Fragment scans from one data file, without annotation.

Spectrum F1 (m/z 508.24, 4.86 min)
379.20 999
361.19 214
220.08 211
360.20 208
246.03 135
105.65 134
220.06 131
317.56 127
82.51 126
290.61 124
88.49 122
77.54 119

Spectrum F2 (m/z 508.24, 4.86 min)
237.42 999
220.08 898
380.92 881
108.38 833
83.22 745
172.33 718
67.05 696
59.40 681
89.56 657

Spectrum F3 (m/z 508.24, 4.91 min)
379.20 999
508.24 951
361.19 628
215.24 191
360.20 164
215.26 73
490.23 63
304.25 44
289.08 39
104.92 39
161.66 38
113.69 35
52.94 34

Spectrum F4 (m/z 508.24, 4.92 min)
220.09 999
175.68 970
57.01 946
94.31 925
220.06 906
79.35 861
165.98 849
59.81 826
85.89 768

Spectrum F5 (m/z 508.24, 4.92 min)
379.20 999
508.24 688
361.19 541
215.25 500
304.25 111
490.22 72
132.22 68
473.42 68
105.17 68
62.27 68
97.25 67
474.43 66
129.32 65
87.56 64
177.69 63
78.63 63
86.50 62

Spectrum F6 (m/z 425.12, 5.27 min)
220.06 999
171.47 691
122.89 615
131.38 580
194.57 569
101.80 564
138.88 532
104.94 510
109.80 510

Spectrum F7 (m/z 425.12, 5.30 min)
239.38 999
132.33 944
417.14 928
367.75 926
247.27 904
53.91 892
309.06 837
57.86 793
83.60 708

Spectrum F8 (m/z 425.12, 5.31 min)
395.07 999
410.10 792
367.08 223
425.12 112
215.80 40
215.83 38
395.13 24
304.25 22

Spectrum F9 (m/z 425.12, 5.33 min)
395.07 999
410.10 765
367.08 203
425.12 92
215.81 80
215.83 32

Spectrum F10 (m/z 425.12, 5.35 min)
395.07 999
410.10 776
367.08 244
425.12 49
220.07 49
302.23 30
58.04 27
297.43 27
125.15 26

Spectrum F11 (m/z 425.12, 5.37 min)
220.07 999
203.31 530
185.49 519
89.42 509
144.35 472
95.71 471
115.59 443
56.27 442

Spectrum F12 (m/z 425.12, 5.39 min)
378.79 999
143.62 982
281.45 972
220.07 932
232.95 928
86.17 918
99.33 888
87.39 875
73.72 837
151.68 835
59.27 802
62.37 739

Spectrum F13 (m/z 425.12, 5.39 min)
395.07 999
410.10 847
367.08 204
215.81 181
425.12 77
80.78 57
158.53 55
95.28 53
166.28 48
78.55 45
114.48 44
63.24 43

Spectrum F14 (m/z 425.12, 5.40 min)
395.07 999
220.07 218
378.84 191
367.08 189
112.80 183
339.99 176
152.16 174
407.93 157
72.98 153
52.18 152
423.10 149
77.96 142

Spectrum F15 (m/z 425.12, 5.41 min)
220.07 999
123.63 558
77.44 497

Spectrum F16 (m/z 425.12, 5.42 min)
395.07 999
410.10 906
215.81 362
367.08 148
277.74 85
304.26 81
95.68 66
91.76 64
90.48 63

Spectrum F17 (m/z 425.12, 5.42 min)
395.07 999
410.10 563
331.73 550
206.58 542
345.49 504
123.43 493
58.66 450
78.46 438
72.07 398

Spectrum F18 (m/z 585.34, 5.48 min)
585.34 999
267.12 650
251.09 614
181.08 381
207.10 94
266.11 73
525.32 69
109.03 27
65.04 21
137.06 18
265.10 17
65.04 13

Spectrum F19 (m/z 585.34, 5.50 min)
585.34 999
267.12 596
251.09 559
181.08 333
207.10 74
266.11 71
525.32 68
65.04 23
109.03 18
267.15 17
137.06 13
265.11 13
567.33 13

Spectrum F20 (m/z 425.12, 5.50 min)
220.08 999
140.83 707
58.83 692
84.55 679
104.03 641
51.57 630
57.89 601
102.45 549
114.62 530

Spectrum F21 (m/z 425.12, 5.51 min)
395.07 999
220.08 577
94.27 418
176.28 405
129.34 402
63.62 392
77.75 376
63.29 361

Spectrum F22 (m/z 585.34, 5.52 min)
585.34 999
267.12 548
251.09 484
181.08 293
266.11 85
525.32 67
207.10 59
65.04 21
109.03 18
65.04 15
361.92 14
111.98 11

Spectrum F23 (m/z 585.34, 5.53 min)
251.09 999
215.84 336
370.31 79
261.85 71
295.94 65
62.86 61
304.24 60
69.16 59
57.30 58

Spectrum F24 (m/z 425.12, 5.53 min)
220.09 999
182.36 547
84.34 544
61.29 543
249.63 520
74.17 517
61.77 506
134.18 487
53.90 483
143.61 480
99.03 476
55.74 462

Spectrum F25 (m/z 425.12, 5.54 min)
395.07 999
215.83 838
410.09 712
304.26 205
165.70 171
87.24 166
209.08 154
101.31 147
87.73 145
179.88 142
72.73 140
76.45 130

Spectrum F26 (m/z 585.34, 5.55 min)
585.34 999
267.12 112
525.32 76
214.90 36
181.08 36
65.03 26
251.09 22
65.04 14
304.25 7
266.11 6
207.10 6

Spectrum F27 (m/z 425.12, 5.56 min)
395.07 999
410.10 862
215.84 427
367.08 157
87.80 124
54.30 115
52.74 110
59.49 99

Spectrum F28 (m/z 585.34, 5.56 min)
525.32 999
585.34 992
251.09 583
267.12 552
181.08 337
207.10 298
215.85 128
109.03 99
266.11 52
65.04 27
392.69 24
180.67 24
351.53 23
160.04 22
53.95 21
220.93 20

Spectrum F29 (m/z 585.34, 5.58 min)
251.09 999
215.85 630
140.56 183
530.49 168
475.44 164
96.85 159
79.81 148
66.06 148
54.24 141

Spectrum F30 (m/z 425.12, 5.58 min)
220.09 999
59.34 759
120.81 756
50.42 739
76.47 726
308.08 723
140.73 696
225.03 681
69.85 676

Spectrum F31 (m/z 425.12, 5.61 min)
355.23 999
342.58 871
91.09 818
221.18 805
62.34 744
55.95 727
116.65 720
81.51 689
60.95 679

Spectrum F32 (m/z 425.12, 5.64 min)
220.08 999
132.55 598
242.33 592
133.91 583
281.63 583
153.70 538
110.50 522
66.64 514
76.46 485

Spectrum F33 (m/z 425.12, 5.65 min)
215.83 999
395.07 884
425.26 349
304.24 236
419.31 226
112.39 216
168.24 207
177.72 205
225.65 203
285.41 200
89.52 197
105.31 197
54.52 192

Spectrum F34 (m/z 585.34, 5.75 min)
585.34 999
220.07 900
267.12 822
391.27 724
153.05 712
245.52 641
254.59 631
78.35 628
240.41 619
124.07 619
109.74 617
117.79 615
420.60 612
113.57 593
51.81 580
75.86 571
56.09 536

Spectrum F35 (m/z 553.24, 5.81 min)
356.16 999
358.14 480
372.16 471
387.18 255
382.18 212
400.19 188
342.15 174
341.14 166
389.16 159
367.15 144
373.17 126
357.18 113
453.19 111
328.13 105
326.15 101
345.13 98
357.13 92
374.13 84
316.13 83
399.18 78
431.21 75
359.15 71
343.11 63
313.14 56
329.14 54
315.12 53
215.02 51
398.17 51

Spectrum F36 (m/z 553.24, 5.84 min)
341.14 999
356.16 851
358.14 515
343.12 460
357.13 414
367.15 321
315.12 320
342.15 280
372.16 263
326.15 257
313.14 204
325.14 181
327.12 174
328.13 166
313.11 159
316.13 158
329.14 158
336.14 157
310.12 151
301.11 141
326.11 123
345.13 115
331.12 114
359.11 105
309.11 97
374.13 91
382.18 89
373.16 82

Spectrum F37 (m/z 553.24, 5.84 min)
300.10 999
298.12 964
295.10 866
311.09 765
284.10 735
283.10 731
310.12 641
285.07 627
315.12 619
299.09 520
269.08 510
311.13 489
326.11 486
341.14 486
267.10 460
241.09 453
285.11 451
327.12 446
301.11 431
255.10 429
309.11 427
321.11 417
312.10 387
271.10 376
270.09 373
257.08 370
281.12 328
314.11 317

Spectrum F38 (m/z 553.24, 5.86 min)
300.10 999
298.12 874
311.09 803
295.10 783
283.10 770
284.10 689
285.08 617
315.12 578
310.12 559
311.13 523
269.08 499
309.11 497
299.09 494
267.10 469
341.14 452
327.12 449
326.11 448
321.11 446
255.10 438
301.11 436
270.09 408
312.10 393
285.11 391
241.09 383
271.10 349
314.11 325
279.10 310
257.08 302

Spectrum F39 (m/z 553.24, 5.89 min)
356.16 999
372.16 465
358.14 452
387.18 256
382.18 215
400.19 173
341.14 164
342.15 150
367.15 142
389.16 125
453.19 117
328.13 111
373.16 106
357.18 104
326.15 98
345.13 92
316.13 86
357.13 80
399.18 77
374.13 74
553.35 70
343.12 61
359.15 57
315.12 55
416.18 51
431.21 49
215.02 49
329.14 46

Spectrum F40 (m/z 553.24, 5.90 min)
341.14 999
356.16 906
358.14 513
343.12 468
357.13 430
367.15 371
372.16 339
342.15 310
315.12 297
326.15 239
313.14 235
327.12 175
313.11 174
325.14 173
329.14 167
336.13 162
328.13 157
310.12 150
316.13 141
345.13 133
331.12 121
309.11 120
326.11 119
325.11 105
301.11 103
374.14 103
359.11 99
298.12 95

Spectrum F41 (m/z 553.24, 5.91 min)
300.10 999
283.10 985
298.12 868
284.10 754
295.10 729
311.09 678
310.12 603
326.12 574
315.12 515
270.09 514
321.11 509
341.14 500
285.07 498
311.13 496
269.08 491
299.09 480
255.10 477
241.09 457
327.12 452
271.09 450
267.10 425
309.11 402
297.08 378
282.09 352
254.09 350
301.11 345
285.11 344
336.14 335

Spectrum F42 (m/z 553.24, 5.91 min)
356.16 999
358.14 478
372.16 431
382.18 248
387.18 247
400.19 166
553.35 164
341.14 162
342.15 147
373.17 128
357.17 127
389.16 120
215.03 118
367.15 116
453.19 116
326.15 111
316.13 101
345.13 98
328.13 90
359.15 89
374.14 74
399.18 68
357.13 67
329.14 60
431.21 57
343.12 34
416.18 34
356.11 32

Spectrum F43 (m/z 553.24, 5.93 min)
341.14 999
356.16 788
358.14 477
343.12 438
357.13 409
367.15 368
315.12 271
342.15 251
372.16 226
325.14 209
326.15 209
328.13 105
336.14 103
310.12 97
313.11 97
326.11 95
298.12 92
327.12 88
374.14 82
331.12 80
359.11 79
373.16 78
329.14 76
301.11 75
313.14 73
300.10 72
344.13 71
220.08 70

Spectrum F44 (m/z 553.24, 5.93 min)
300.10 999
298.12 819
285.08 817
283.10 711
284.10 700
295.10 672
311.09 606
315.12 409
301.11 380
309.11 378
241.09 377
285.11 356
341.14 348
310.12 330
297.08 312
311.13 293
282.13 283
271.10 279
325.11 274
269.08 271
267.10 270
314.12 266
321.11 264
254.09 245
255.10 243
270.09 234
327.12 231
343.12 229

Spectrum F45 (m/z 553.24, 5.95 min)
356.16 999
341.14 988
343.12 515
358.14 500
357.13 430
367.15 331
326.15 213
342.15 202
313.14 201
315.12 201
327.12 177
372.16 170
326.11 131
359.11 118
62.09 115
301.11 114
336.14 113
328.13 107
345.13 106
311.13 102
62.79 97
117.12 92
110.17 86

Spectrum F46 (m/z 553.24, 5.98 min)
356.16 999
215.03 708
372.16 548
358.14 394
387.18 172
382.18 143
400.19 132
326.15 113
304.26 101
357.13 96
367.15 92
342.15 91
71.66 86
373.17 85
158.61 80
214.27 76
203.64 75
207.85 72
51.28 71

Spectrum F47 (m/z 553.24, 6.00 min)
356.16 999
341.14 992
358.14 374
342.14 356
220.09 265
57.98 233
159.02 226
136.39 225
95.57 225
184.15 209
71.37 206
61.61 193

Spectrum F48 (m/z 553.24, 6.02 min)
341.14 999
356.16 963
358.14 508
343.12 499
357.13 384
333.30 275
221.12 274
112.80 263
151.62 255
334.78 239
54.33 227
58.79 215

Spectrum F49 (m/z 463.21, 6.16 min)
463.21 999
270.09 309
215.52 80
215.54 37
463.28 28
51.47 25
304.26 24
429.15 23
76.96 20
453.55 20
354.77 19
57.76 18

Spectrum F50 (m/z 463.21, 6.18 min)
463.21 999
270.09 340
220.07 65
56.60 53
129.07 50
54.96 46
185.49 43
121.51 41

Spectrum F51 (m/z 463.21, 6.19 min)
220.07 999
328.13 767
190.46 762
101.78 760
116.69 758
79.76 755
127.03 750
144.47 719
176.32 704
75.31 697
131.67 672
73.04 662
